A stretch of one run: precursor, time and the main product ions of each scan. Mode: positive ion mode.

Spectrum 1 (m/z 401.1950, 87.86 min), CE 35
383.2030;999|313.2280;990|155.0003;842|317.2639;680|243.2065;588|339.2983;538|169.1035;531|225.1703;508|141.0570;505|229.0224;491|
283.2550;483|215.2071;476|355.2306;472|211.1506;426

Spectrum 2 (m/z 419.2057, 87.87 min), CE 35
401.2586;999|231.0213;217|151.0527;134|169.0171;54

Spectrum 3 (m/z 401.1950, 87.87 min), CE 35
383.1366;999|313.2443;983|155.0090;834|317.1542;717|169.1328;568|243.1240;553|331.1729;531|140.9942;504|355.2079;476|211.1103;454|
303.1817;444|283.2225;439|215.1649;435|339.2223;388

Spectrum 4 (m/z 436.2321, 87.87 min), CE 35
419.0634;999|401.3259;321|418.4426;259

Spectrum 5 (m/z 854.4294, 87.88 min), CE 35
725.4720;999|693.6276;579|779.6063;443|835.3625;440|836.4819;369|724.6451;322|707.3910;268|638.3343;229|711.6097;212|657.9597;189|
545.3748;182|615.4413;155|810.5671;142|803.1574;140

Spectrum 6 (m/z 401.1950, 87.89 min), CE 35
383.2888;999|313.2181;951|155.1067;725|317.1476;703|243.1737;684|169.0894;634|339.3077;603|283.2903;593|355.2687;514|141.0167;504|
331.1995;464|211.1710;422|303.1136;418|229.0813;388

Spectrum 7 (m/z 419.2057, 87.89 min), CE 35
401.2685;999|231.0847;229|150.9711;123|169.0223;50|255.1005;33

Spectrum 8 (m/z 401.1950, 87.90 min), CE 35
313.2531;999|383.1963;919|155.0482;844|317.1473;659|243.1598;559|169.0746;547|140.9734;505|355.2964;485|339.2007;477|331.1858;465|
229.2301;460|303.1073;447|211.1259;408|283.2631;402

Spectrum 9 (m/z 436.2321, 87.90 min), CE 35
418.9551;999|401.2440;284|417.2904;37

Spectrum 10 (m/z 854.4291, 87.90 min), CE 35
725.3237;999|836.7203;762|779.5884;443|693.6104;287|794.1121;214|545.4506;212|708.4474;182|724.5626;149|566.6152;140|571.3000;136|
689.6754;132|707.3845;129|698.6060;128|835.6317;122

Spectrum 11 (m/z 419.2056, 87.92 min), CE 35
401.2581;999|231.0010;216|151.0562;118|169.0362;53|255.1186;30

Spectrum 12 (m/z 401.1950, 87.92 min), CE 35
383.2129;999|313.2810;971|155.0467;801|317.1635;733|169.0603;610|355.2756;523|243.1533;502|140.9977;477|331.2010;475|303.1341;466|
283.2172;455|215.1488;443|211.1921;434|339.2133;432

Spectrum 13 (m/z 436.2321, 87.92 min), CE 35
418.9662;999|401.3617;220|417.8656;70

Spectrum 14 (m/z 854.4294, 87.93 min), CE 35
725.3952;999|835.6965;932|693.5381;657|545.3148;484|836.5275;462|707.5963;440|677.3740;271|821.2307;257|386.4428;229|708.7290;204|
803.7521;200|779.6663;193|809.9079;186|694.4905;183

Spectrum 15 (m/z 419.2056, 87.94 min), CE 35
401.2680;999|231.0219;233|151.0736;116|169.0529;69

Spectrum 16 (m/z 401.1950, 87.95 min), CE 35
383.1828;999|154.9904;896|313.2922;836|317.2037;750|243.2165;597|384.2435;555|314.2816;535|169.0446;532|331.2207;517|339.2784;517|
303.1807;498|140.9782;459|283.2567;422|355.2442;422

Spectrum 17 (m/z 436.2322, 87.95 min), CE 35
418.9843;999|401.2775;294|418.2985;96

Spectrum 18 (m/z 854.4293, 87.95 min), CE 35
725.4365;999|545.3338;796|693.5652;401|724.6974;297|836.6749;222|779.6616;180|793.4229;162|447.9201;140|803.2695;128|436.1882;116|
663.7065;101|493.2162;99|447.2012;94|596.9716;88

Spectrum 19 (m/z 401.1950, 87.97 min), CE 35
313.3076;999|383.2614;991|155.1003;713|317.2502;633|243.1284;606|169.0340;593|339.2895;566|355.2576;533|229.1574;488|331.1735;477|
225.1064;469|303.1915;469|283.2585;442|141.0287;420

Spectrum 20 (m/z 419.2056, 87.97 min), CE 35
401.2426;999|231.0802;222|150.9761;112|169.0112;55|255.1281;32

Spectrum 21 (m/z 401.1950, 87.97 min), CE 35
313.2375;999|383.1699;985|155.0156;905|317.1284;817|243.1606;576|169.1398;574|331.1263;541|140.9653;525|355.2259;524|229.1642;515|
384.2906;490|339.2011;444|303.1626;419|283.2540;403

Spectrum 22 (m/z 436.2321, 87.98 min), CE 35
419.0455;999|401.2588;319|418.3935;160|417.3618;40

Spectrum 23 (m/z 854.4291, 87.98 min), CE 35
693.5704;999|725.4899;957|545.3771;449|707.4270;443|533.4891;436|779.5447;392|809.8041;351|724.8596;341|836.1986;327|765.9355;310|
738.7281;298|644.2974;259|821.6478;226|811.0822;207

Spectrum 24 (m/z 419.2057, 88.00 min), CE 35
401.2518;999|231.1290;209|151.0716;113|169.0290;49

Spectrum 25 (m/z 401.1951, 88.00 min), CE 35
313.2670;999|383.2040;923|155.0937;773|317.1756;657|243.1647;557|169.0784;511|303.1710;486|339.2283;473|283.1044;471|331.2292;455|
229.1855;435|140.9849;426|355.2564;421|211.1361;414

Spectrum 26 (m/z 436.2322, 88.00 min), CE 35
419.0124;999|401.3155;307|418.3141;121|417.3266;36

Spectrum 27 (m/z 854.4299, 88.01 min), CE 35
779.5129;999|836.6033;831|725.4752;818|545.2875;616|707.6548;374|835.9383;359|622.2755;299|837.3774;241|692.5659;239|531.4067;230|
353.3798;215|821.4793;214|699.5756;213|693.6686;201

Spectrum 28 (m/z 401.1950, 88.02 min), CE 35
383.1939;999|313.2963;867|155.1223;863|317.1670;787|169.0027;595|243.1384;595|339.3165;555|355.2959;490|283.2621;478|303.2864;447|
331.3228;444|225.2233;436|229.1445;435|215.1766;393

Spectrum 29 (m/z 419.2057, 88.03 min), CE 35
401.2353;999|231.1022;217|151.0599;129|169.0068;64|255.1448;35

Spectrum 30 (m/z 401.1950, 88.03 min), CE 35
313.2223;999|383.2334;846|155.0427;739|317.1928;608|169.0400;548|331.1065;504|140.9914;467|339.2229;461|211.1833;448|303.1472;448|
314.3149;442|384.2510;429|283.2364;428|243.1576;418

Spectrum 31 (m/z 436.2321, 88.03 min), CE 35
418.9626;999|401.3485;263|417.3241;31

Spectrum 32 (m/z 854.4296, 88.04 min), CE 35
725.2762;999|693.6450;776|545.4604;486|707.6093;410|835.4440;301|779.6974;249|810.6796;193|657.5518;187|836.6608;166|817.3132;159|
825.7822;139|837.7319;114|435.2336;111|708.6255;109

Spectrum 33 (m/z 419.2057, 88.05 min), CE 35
401.2715;999|230.9882;230|150.9916;123|169.0668;61|255.0742;34

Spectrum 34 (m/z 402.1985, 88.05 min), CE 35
383.1407;999|313.2271;916|155.0165;724|317.1393;699|243.0266;552|169.0912;540|355.2728;503|140.9782;447|303.1248;423|211.0653;381|
283.2181;381|229.2102;375|215.1108;371|331.2191;365

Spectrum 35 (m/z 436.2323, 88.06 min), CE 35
418.9726;999|401.2531;250|417.5089;40

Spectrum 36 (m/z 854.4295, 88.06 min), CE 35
545.5362;999|693.4352;894|835.8767;794|725.4357;656|836.6206;580|724.8242;337|707.6971;285|779.6142;244|822.6970;163|666.4736;142|
594.2551;140|818.4816;123|791.4796;114|823.5652;110

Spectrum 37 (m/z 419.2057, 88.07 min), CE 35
231.0208;999|401.2306;771|151.0434;639|255.0839;333|168.9558;311|207.2661;159|189.1583;99|359.3341;76|307.1229;76|402.3766;68|
323.3333;60|229.1925;59|391.3319;52|345.2702;49

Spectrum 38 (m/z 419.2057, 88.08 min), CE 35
401.2704;999|231.0542;213|151.0419;118|169.0147;57

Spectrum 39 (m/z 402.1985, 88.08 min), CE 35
313.2150;999|383.1961;954|155.0616;836|317.2065;773|243.1208;637|169.0793;521|355.2598;519|331.1935;516|339.2118;488|141.0231;462|
303.1200;442|225.1452;425|229.1947;420|283.2209;403

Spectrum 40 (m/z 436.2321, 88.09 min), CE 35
419.0843;999|418.4540;395|401.2585;340|267.1309;32

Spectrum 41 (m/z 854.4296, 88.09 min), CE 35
725.4044;999|545.4037;723|707.4657;427|693.5281;384|779.4980;374|836.6182;337|531.6221;321|724.0627;306|835.6859;236|837.5179;193|
393.1539;145|817.8198;143|832.0985;126|440.3755;91

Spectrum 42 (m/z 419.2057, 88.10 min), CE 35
231.0088;999|401.2414;906|150.9867;744|168.9514;355|255.0129;331|207.2082;178|189.0718;106|307.1648;102|402.3696;72|345.2815;67|
359.1093;65|363.2993;64|323.2257;56|281.1540;52

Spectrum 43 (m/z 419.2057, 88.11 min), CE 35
401.2502;999|231.1264;256|151.0652;114|169.0482;50|255.0771;35

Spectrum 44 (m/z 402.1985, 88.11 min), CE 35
313.2028;999|383.1881;828|155.0622;738|317.1533;716|169.1125;528|243.1643;495|303.1298;466|215.1606;428|229.1500;425|141.0005;412|
339.1816;406|355.2712;405|283.2332;388|384.3027;385

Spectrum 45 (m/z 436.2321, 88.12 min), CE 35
419.0526;999|401.3548;307|418.4138;141|417.3876;35

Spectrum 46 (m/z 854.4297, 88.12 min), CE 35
725.3105;999|836.7025;402|545.4143;390|693.5131;376|779.6713;362|707.4278;230|835.8268;227|794.5903;103|711.4120;86|822.4475;82|
821.5781;79|393.3915;77|531.5948;72|478.4819;72

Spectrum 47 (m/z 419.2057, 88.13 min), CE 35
231.0300;999|150.9954;731|401.2831;705|169.0631;342|255.1288;266|207.1996;151|402.3237;117|189.1315;111|323.2601;109|359.3028;83|
307.0177;76|391.2852;69|232.1087;62|249.2731;58

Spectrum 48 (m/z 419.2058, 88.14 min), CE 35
401.2749;999|231.0413;208|150.9770;124|169.0640;52|255.0374;35

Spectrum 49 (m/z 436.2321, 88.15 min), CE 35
419.0207;999|401.2829;277|418.2991;120|417.3022;43

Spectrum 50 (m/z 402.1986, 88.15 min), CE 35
313.2288;999|383.1906;973|155.1020;792|317.1364;696|169.1469;615|331.1180;600|243.1125;544|283.1551;485|140.9840;456|355.2254;447|
303.1461;422|211.1438;418|229.1421;412|339.2734;402

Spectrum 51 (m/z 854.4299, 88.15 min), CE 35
725.5790;999|545.4692;623|693.5185;535|707.5305;422|836.7213;369|779.7081;318|724.7460;293|835.6016;204|708.5087;188|817.4008;164|
531.3859;146|657.6034;142|393.3795;132|622.3012;131

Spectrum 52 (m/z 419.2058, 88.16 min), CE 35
231.1272;999|150.9601;743|401.2852;557|169.0111;337|255.0892;307|402.3380;284|207.1848;231|232.1277;125|152.0097;116|189.1283;105|
307.0119;90|329.0228;79|345.1930;76|256.1690;72

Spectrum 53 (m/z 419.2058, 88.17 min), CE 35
401.2895;999|231.0165;221|151.0852;131|168.9926;48|255.1345;31

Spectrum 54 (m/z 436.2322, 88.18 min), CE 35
418.9423;999|401.3340;228|417.3772;47|267.1930;31

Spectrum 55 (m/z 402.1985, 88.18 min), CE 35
313.2256;999|155.0371;932|383.2008;910|317.1171;840|331.1565;629|243.1600;614|169.0396;601|229.1543;583|140.9877;529|283.1950;497|
355.2455;476|339.1584;472|211.1428;470|384.2403;439

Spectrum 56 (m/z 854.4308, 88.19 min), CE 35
725.4523;999|545.3615;534|693.4987;410|836.4932;349|835.4399;248|779.6249;241|707.4935;224|531.4651;107|708.4542;88|393.2918;81|
794.6523;66|737.3523;59|690.7491;58|547.7433;58

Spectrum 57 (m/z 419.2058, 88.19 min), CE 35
231.0413;999|401.2549;870|151.0887;688|402.3034;511|255.1383;310|169.0201;290|207.1414;205|363.2982;150|232.0129;97|243.1144;88|
189.1253;83|360.4120;75|301.1929;72|152.0806;68

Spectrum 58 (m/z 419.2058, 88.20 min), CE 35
401.2198;999|230.9974;216|151.0596;121|169.0459;56|363.1566;35

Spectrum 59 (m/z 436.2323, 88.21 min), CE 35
418.9227;999|401.2670;248

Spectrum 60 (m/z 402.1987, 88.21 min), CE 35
383.1703;999|313.2290;965|317.1736;749|155.0745;737|243.1613;598|169.0995;535|355.2583;476|331.2322;432|141.0235;408|283.2271;405|
339.1906;401|211.1297;388|215.1377;382|303.1475;381

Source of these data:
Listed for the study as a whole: Petroselinum crispum, blank sample
Acquired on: LTQ-FT (Thermo Fisher Scientific)
Sample: organism: Petroselinum crispum; cultivar: Paramount; tissue: root
Project: LC-MS analysis of parsley
